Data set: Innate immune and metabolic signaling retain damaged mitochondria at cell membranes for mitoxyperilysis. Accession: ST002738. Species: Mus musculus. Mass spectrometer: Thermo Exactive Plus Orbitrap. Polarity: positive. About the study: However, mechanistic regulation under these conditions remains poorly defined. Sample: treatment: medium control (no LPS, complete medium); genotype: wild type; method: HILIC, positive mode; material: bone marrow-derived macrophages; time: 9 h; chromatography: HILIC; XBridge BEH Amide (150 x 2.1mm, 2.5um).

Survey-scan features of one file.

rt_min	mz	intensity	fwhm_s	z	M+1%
0.08	76.0392	2.4e6	12	-	-
0.12	167.0924	3.6e6	9	-	-
0.12	176.1053	3.5e6	9	-	-
0.12	83.0558	3.0e6	12	-	-
0.12	67.0291	2.8e6	9	-	-
0.12	135.0789	2.5e6	9	-	-
0.12	94.0524	2.4e6	7	-	-
0.12	112.0629	2.2e6	7	-	-
0.12	119.0814	2.0e6	9	-	-
0.12	68.0495	1.5e6	9	-	-
0.12	86.0837	1.3e6	12	-	-
0.12	115.0500	1.3e6	12	-	-
0.12	103.0864	1.2e6	9	-	-
0.12	100.0391	1.2e6	9	-	-
0.12	124.0763	1.1e6	9	-	-
0.12	99.0789	9.7e5	9	-	-
0.12	145.1221	9.5e5	16	-	-
0.12	87.0551	7.7e5	9	-	-
0.12	111.0789	6.5e5	7	-	-
0.12	140.0578	5.2e5	7	-	-
0.12	83.0494	4.8e5	9	-	-
0.12	142.0973	4.6e5	12	-	-
0.12	142.0609	4.4e5	14	-	-
0.12	151.0976	4.2e5	19	-	-
0.12	79.0290	4.1e5	9	-	-
0.12	108.0680	3.7e5	9	-	-
0.12	134.0710	3.6e5	9	-	-
0.12	124.1231	3.4e5	9	-	-
0.12	117.0657	3.1e5	12	-	-
0.12	111.0551	2.8e5	9	-	-
0.12	86.0792	2.7e5	12	-	-
0.16	184.1806	8.9e5	170	-	-
0.16	199.0009	4.2e5	9	-	-
0.16	239.1053	2.7e5	14	-	-
0.32	165.1369	3.1e5	191	-	-
0.36	124.0504	7.6e5	9	-	-
0.39	186.1679	2.4e5	179	-	-
0.39	74.0795	2.4e5	44	-	-
0.43	238.2272	3.2e5	51	-	-
0.47	124.1237	2.6e5	12	-	-
